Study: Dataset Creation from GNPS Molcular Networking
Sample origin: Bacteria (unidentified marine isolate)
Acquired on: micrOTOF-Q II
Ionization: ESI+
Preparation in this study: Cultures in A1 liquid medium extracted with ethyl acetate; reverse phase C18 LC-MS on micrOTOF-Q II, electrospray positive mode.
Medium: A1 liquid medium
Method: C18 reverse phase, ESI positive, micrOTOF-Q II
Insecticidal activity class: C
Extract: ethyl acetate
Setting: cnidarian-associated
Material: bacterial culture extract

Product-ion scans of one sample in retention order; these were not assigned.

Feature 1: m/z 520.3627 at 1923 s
strong (>30%): 347.247
medium (5-30%): 518.352 348.250 345.233 134.096 174.129 132.079 106.064 346.235
weak (<5%): 118.063

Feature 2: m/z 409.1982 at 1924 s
strong (>30%): 407.334 375.253 256.229 367.321 116.051 297.265 323.209 328.222 368.678
medium (5-30%): 107.093 283.112 288.258 350.270 350.714 294.720 285.753 317.145 282.119 298.253 98.089 279.133 284.314 378.314 258.024 302.074 255.230 315.171 376.177

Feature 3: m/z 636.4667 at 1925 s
strong (>30%): 311.295 283.260 117.091 133.087 407.301 291.217 339.325 349.256 265.160
medium (5-30%): 627.942 465.339 353.218 383.348 628.448 371.233 109.099 503.312 309.194 97.097 494.299 634.443 502.804 523.382 115.074 327.202 408.298 628.959 95.081

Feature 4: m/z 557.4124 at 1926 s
strong (>30%): 345.232 385.264 387.276 528.336 133.086 502.320
medium (5-30%): 313.313 371.238 355.218 526.319 386.264 346.236 529.339 503.308 555.552 472.275 547.332 273.150 357.340 330.207 309.186 315.188 554.539 265.158 485.276 397.242 329.204 89.055

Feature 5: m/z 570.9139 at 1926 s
strong (>30%): 407.249 371.228 401.252 544.330 568.569 568.346 569.412 558.346 543.342 557.354 542.325 391.218 568.503
medium (5-30%): 355.213 556.364 518.315 553.422 301.168 343.179 516.295 301.276 559.358 377.212 417.369 551.454 327.208 552.463 503.294

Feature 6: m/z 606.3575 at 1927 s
strong (>30%): 417.236 371.245 369.231 309.276 418.223 604.346 387.191 433.229 606.349 372.252 388.190
medium (5-30%): 370.235 402.216 415.226 434.232 403.190 385.193 355.211 419.220 353.206 548.289 291.219 356.216 373.251 603.416 404.190 604.568 588.373

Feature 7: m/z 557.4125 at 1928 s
strong (>30%): 133.084 345.232 387.278 385.263 313.306 528.333
medium (5-30%): 547.333 265.166 357.334 117.089 309.190 371.240 428.262 397.243 353.216 503.315 554.551 283.178 386.266 502.320 529.344 327.198 314.314 346.238 315.181 357.228 174.130 355.224

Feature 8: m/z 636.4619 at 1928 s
strong (>30%): 133.085 311.291 117.088 339.325 283.263 111.114 627.936 265.166 383.350 353.215 97.095 628.453 291.219 95.082
medium (5-30%): 309.190 397.245 502.813 407.301 109.101 295.689 349.252 503.309 494.295 628.947 340.325 591.364 327.199 295.295

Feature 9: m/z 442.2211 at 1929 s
strong (>30%): 442.218 360.141
medium (5-30%): 105.068 361.144 103.051
weak (<5%): 440.421 362.143 106.072

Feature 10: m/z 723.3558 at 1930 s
strong (>30%): 385.263 723.354 552.247 556.365 387.276 371.246
medium (5-30%): 542.349 553.256 386.262 368.223 557.371 544.362 558.376 377.112 543.350 369.225 383.244 388.281 372.246 526.321 370.236 355.215 378.116 559.391 379.121 550.233 541.342 528.327

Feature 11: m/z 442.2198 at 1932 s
strong (>30%): 442.218 360.141
medium (5-30%): 105.068 361.144 103.052
weak (<5%): 440.424 362.138 269.128

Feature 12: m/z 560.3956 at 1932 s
strong (>30%): 558.381 560.393 387.280
medium (5-30%): 385.262 345.229 133.085 371.239 386.265 528.337 479.118 174.130 388.279 313.310 353.215 529.341 346.235 357.337 357.230 369.230 117.088 309.191 273.152 305.136 132.079 330.210 265.157
weak (<5%): 118.067 502.317

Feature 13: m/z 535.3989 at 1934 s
strong (>30%): 133.084 363.243 347.247 313.307 520.332
medium (5-30%): 353.213 174.129 357.327 284.330 132.079 364.246 503.314 309.190 265.161 397.241 478.281 518.341 298.347 361.225 532.488 406.245 118.070 533.371 459.272 371.232 283.171 348.249 331.212

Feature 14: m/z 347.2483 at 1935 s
strong (>30%): 347.246 110.059
medium (5-30%): 345.237 278.152 111.065 290.166 266.142 134.097 132.081 331.218 330.203 248.140
weak (<5%): 118.066 317.206 306.263 250.137 261.123 300.132 325.138 305.199 301.170 313.169 96.038 260.135 159.127 341.744

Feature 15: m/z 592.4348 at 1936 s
strong (>30%): 133.086 95.080 383.351 339.324 397.242 309.192 111.117 109.098 97.099 117.090 265.166
medium (5-30%): 459.286 353.210 327.198 547.332 295.293 503.310 283.173 590.379 371.221 450.270 125.128 277.285 419.258 441.273 590.574 344.224 310.190

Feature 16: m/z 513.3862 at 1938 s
strong (>30%): 510.503 133.085 511.499 327.190 309.183 313.309 353.222 415.242 503.306 357.330 345.231 459.272
medium (5-30%): 471.115 384.239 497.256 391.278 377.201 97.096 397.246 265.165 474.190 460.276 441.268 473.104 106.068 117.085 317.110 283.175

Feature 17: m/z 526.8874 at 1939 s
strong (>30%): 524.514 315.290 352.263
medium (5-30%): 327.199 507.421 316.291 508.432 523.598 111.113 353.277 347.250
weak (<5%): 509.384 525.211 109.095 283.180 118.067

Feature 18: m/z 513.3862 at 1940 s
strong (>30%): 133.086 345.229 510.499 511.493 309.191 503.301
medium (5-30%): 174.126 313.306 331.220 117.092 357.333 353.220 391.264 265.165 459.271 384.237 327.196 118.060 415.247 314.312 504.307 471.096 332.220 474.205 132.079 111.114 89.055 177.115

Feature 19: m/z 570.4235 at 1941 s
strong (>30%): 133.085 339.323 371.229 111.118 353.216
medium (5-30%): 383.344 97.095 309.187 397.242 568.572 283.179 265.163 547.323 503.309 109.098 329.307 516.305 117.090 399.251 542.327 485.283 437.249 89.055 327.201 340.332 517.301 568.344 428.253

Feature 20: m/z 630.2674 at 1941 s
strong (>30%): 174.126 628.468 630.276 132.079 415.251 441.134 385.266 344.220 371.244
medium (5-30%): 583.369 327.201 387.278 341.213 401.259 504.299 331.215 465.334 313.329 416.261 453.357 355.075 407.301 448.151 507.324 118.059 582.368 515.327 345.241

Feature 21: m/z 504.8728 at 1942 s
strong (>30%): 502.439 377.255 378.264 502.312
medium (5-30%): 361.224 424.020 385.263 134.095 335.270 334.256 299.237 374.275 491.444 118.069 472.296 414.663 491.283 319.239 332.236 486.339 267.144 380.319 362.238 351.287 297.287 460.374 333.706 327.186

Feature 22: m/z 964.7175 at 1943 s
strong (>30%): 964.712
medium (5-30%): 133.086 948.681 949.689 117.090
weak (<5%): 947.677 134.085 113.061 131.077 313.741 353.240 309.198 836.801 961.338 906.174 948.019 909.932 952.531 114.071 420.369 95.051 309.322 360.253 388.291 395.884 586.880 959.865 657.171

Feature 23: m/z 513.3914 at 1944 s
strong (>30%): 345.229 510.501 511.491 331.218 118.067 132.079 332.219 327.202 471.096
medium (5-30%): 134.094 346.227 503.306 131.068 510.370 174.126 313.304 347.154 309.192 474.202 275.154 301.270 473.101 328.190 397.248 106.068 459.281 175.126 372.244

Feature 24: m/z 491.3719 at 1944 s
strong (>30%): 415.238 489.396 133.082 309.200 310.248 103.040 371.200 291.168 459.280 323.291 458.328 260.128 353.219 303.158 101.068 117.092 377.211 355.221 433.221 266.172 457.323 362.721 113.051 350.738 421.222 278.152 471.303 475.199

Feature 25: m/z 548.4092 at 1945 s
strong (>30%): 546.502 546.359 369.227 133.085 297.278 346.237 383.241 353.209 339.325 383.344 459.285 504.335 545.385 298.352
medium (5-30%): 331.212 111.117 384.251 371.238 370.235 385.249 295.293 379.125 354.210 397.236 309.283 327.205 265.154 503.320

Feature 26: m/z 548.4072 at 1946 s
strong (>30%): 369.231 546.499 133.085 371.247 383.245 298.341 353.197 503.305 546.362 309.185 385.262 339.327 384.250 354.200
medium (5-30%): 297.281 327.196 296.332 331.216 504.314 459.282 370.233 265.163 441.267 95.086 109.101 545.495 355.219 525.284

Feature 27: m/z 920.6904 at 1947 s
strong (>30%): 904.646 906.647 570.369 905.660 539.825 314.323 341.340 865.401 643.118 392.188 371.313 172.130 257.297 283.164 889.547 113.132 357.245 369.371 456.790 337.203 459.266 115.090 382.331 283.299 500.333 575.324 579.475 716.405

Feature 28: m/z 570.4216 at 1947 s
strong (>30%): 371.218 515.249 133.079 542.332 568.237 329.307 568.480 286.279 387.266 289.131 359.208 303.140 372.222 516.270
medium (5-30%): 327.195 557.368 538.181 283.175 401.248 355.218 551.436 95.081 402.262 385.237 111.113 471.239 384.207 367.157

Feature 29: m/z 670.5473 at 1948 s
strong (>30%): 670.543 668.617 653.514
medium (5-30%): 311.289 403.340 345.297 301.269 413.254 654.536 117.089 363.307 287.261 542.415 283.261 312.297 291.203 315.288 353.220 560.369 404.347 461.383 414.277 421.351 370.242 668.446 361.300 313.297 543.388

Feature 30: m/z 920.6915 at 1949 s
strong (>30%): 905.664 904.667
medium (5-30%): 309.197 353.320 524.369 98.068 353.215 568.587 544.843 269.315 563.094 111.132 389.234 906.682 365.771 531.324 569.400 305.292 734.359 117.088 894.879 907.665 285.255 572.405 905.406 905.940 133.081 682.370

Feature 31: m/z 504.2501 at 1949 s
strong (>30%): 504.249
medium (5-30%): 132.079 174.131 118.063 356.212
weak (<5%): 106.065 144.079 377.115 502.437 159.104 357.210 158.094 502.246 117.059 145.088 133.086 331.131 392.139 341.187 134.096 406.140 358.142 146.100 131.072 119.064 120.079 501.505 309.272

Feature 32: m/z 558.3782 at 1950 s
strong (>30%): 558.381 387.278
medium (5-30%): 388.279 528.335 174.129 371.244 132.079 544.364 487.298 357.230 529.335 485.278
weak (<5%): 372.251 385.260 556.370 118.063 345.232 543.355 488.300

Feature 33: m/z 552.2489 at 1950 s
strong (>30%): 385.262 371.246 550.623 355.214 372.249 552.247
medium (5-30%): 386.268 356.216 379.127 369.232 550.240 298.342 297.273 536.214
weak (<5%): 370.237 357.227 340.184

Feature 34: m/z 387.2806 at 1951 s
strong (>30%): 387.279 385.262
medium (5-30%): 355.216 258.148 131.069 315.194 316.194 331.190 371.234 314.202 372.244 313.161 130.059 118.060 108.046 286.135 368.213 354.209 174.126 373.252 342.209 132.067 369.251 278.180 329.207 300.168 126.055 214.158

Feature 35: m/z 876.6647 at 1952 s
strong (>30%): 860.628 861.637 471.103 876.654 862.649 133.084
medium (5-30%): 472.104 314.311 369.368 309.185 276.198 473.090 134.089 347.226 357.322 871.622 530.310 111.123 591.358 416.785 423.813 351.242 387.264 532.307 364.231 412.289 394.775 401.356

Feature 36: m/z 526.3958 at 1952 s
strong (>30%): 524.521 523.593
medium (5-30%): 285.277 327.195 507.432 286.277 314.281 503.304 524.281 97.092 329.304 509.402 328.190
weak (<5%): 109.096 343.319

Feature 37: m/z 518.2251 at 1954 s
strong (>30%): 516.288 347.248 516.447 462.165 391.272 332.079
medium (5-30%): 105.060 348.240 463.164 515.552 502.214 417.182 392.284 309.276 503.202 434.221 488.189 331.085 350.053 354.188 414.162 295.122 132.079 393.329 305.216 504.198 381.156 388.110

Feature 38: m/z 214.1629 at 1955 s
strong (>30%): 103.052 115.063 130.059 198.131 133.085 109.068 170.094 182.122 168.108 106.077 91.061 144.085
medium (5-30%): 142.074 141.061 130.146 135.913 117.019

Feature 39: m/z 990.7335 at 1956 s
strong (>30%): 990.729
medium (5-30%): 582.285 111.118
weak (<5%): 309.192 974.696 130.158 493.326 521.189 110.101 973.689 95.095 975.684 987.514 986.110 287.222 337.164 177.127 453.527 466.327 530.307 518.893 612.459 586.111 901.293 449.366 696.463 373.201 546.364

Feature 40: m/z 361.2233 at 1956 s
strong (>30%): 361.228 305.163
medium (5-30%): 306.166 275.112 303.155 124.076 289.132 359.239 273.128 288.139
weak (<5%): 290.148 346.205 307.174 329.186 304.148 331.208 264.142

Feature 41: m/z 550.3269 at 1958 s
strong (>30%): 174.129 132.079 298.344
medium (5-30%): 118.064 331.215 548.523 548.322 175.133 299.356 159.101 145.087 144.079 158.100 377.205 117.056
weak (<5%): 133.080 131.070 106.066 385.262 371.251

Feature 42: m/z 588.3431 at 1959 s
strong (>30%): 588.344
medium (5-30%): 369.228 367.216 371.243
weak (<5%): 354.209 370.238 116.055 417.239 586.424 383.249 368.232 355.213 586.524 415.224 540.336 384.244 556.367 356.216 575.354 372.243 468.251 524.304 542.356

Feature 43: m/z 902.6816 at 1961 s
strong (>30%): 887.639 347.250 387.285 340.331 429.079 385.382 571.333 381.246 339.356 591.591 424.784 741.391 889.677 397.301 733.313 388.281 575.360
medium (5-30%): 592.298 479.363 358.772 428.359 604.395 354.105 427.390 875.468 886.652 888.410 265.160

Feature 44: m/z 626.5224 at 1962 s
strong (>30%): 301.273 609.492
medium (5-30%): 359.316 302.281 404.134 610.501 418.231 136.039 417.359 134.054 419.239 387.176 441.278 417.239 319.288 402.210 360.320 389.188 403.217 624.513 598.357 405.120 624.358 425.297 516.254 271.254 435.364 418.336

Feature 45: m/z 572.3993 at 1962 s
strong (>30%): 572.393 544.333
medium (5-30%): 542.348 560.363 559.355 543.348 401.260 345.232 545.340 556.361 371.234 385.264 361.220 526.332 570.366 518.322 355.212 570.458 330.197 289.140 346.229 399.267 557.359 372.244
weak (<5%): 369.231 305.168 486.285 515.257

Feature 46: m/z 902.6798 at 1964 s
strong (>30%): 133.084 886.633 888.639 387.277 429.070 606.178 636.380 305.219 308.172 117.090 348.236 887.666 314.722 473.083 123.113 266.262 332.123 834.233 358.240 549.772 292.714 385.270 634.256 431.280 746.406 497.354 789.654 480.250

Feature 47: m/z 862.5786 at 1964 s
strong (>30%): 833.530 834.533
medium (5-30%): 347.246 848.574 832.536 835.529 849.558 345.223 850.574 518.350 348.247
weak (<5%): 385.269 793.492

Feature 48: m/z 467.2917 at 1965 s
strong (>30%): 467.293 367.202
medium (5-30%): 285.127 385.211 368.204 465.276 131.025 112.039 286.128
weak (<5%): 386.211 115.032 465.413 369.206

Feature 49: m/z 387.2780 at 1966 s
strong (>30%): 387.279
medium (5-30%): 358.236 372.261 385.278 357.228 371.236 347.237 343.221 355.207 345.207 331.183 356.228 322.688 341.197 214.166 313.174 129.081 283.240 350.321 366.234 125.072 277.181 359.189 216.159 298.157 300.160 288.160 384.316

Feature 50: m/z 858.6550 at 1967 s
strong (>30%): 832.526 842.621
medium (5-30%): 833.552 858.644 843.619 847.554 348.251 841.657 133.083 347.250 340.329 383.361 265.158 792.503
weak (<5%): 384.358 844.611 369.188 815.584

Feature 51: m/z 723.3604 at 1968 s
strong (>30%): 723.352 542.348 556.367 721.470
medium (5-30%): 385.265 543.353 552.255 544.364 553.254 558.377 557.378 371.247 541.345 386.266 387.266 348.243 694.315 347.252 540.334 526.328
weak (<5%): 675.354 355.210 554.331 500.292 527.337 292.715 705.458 720.547
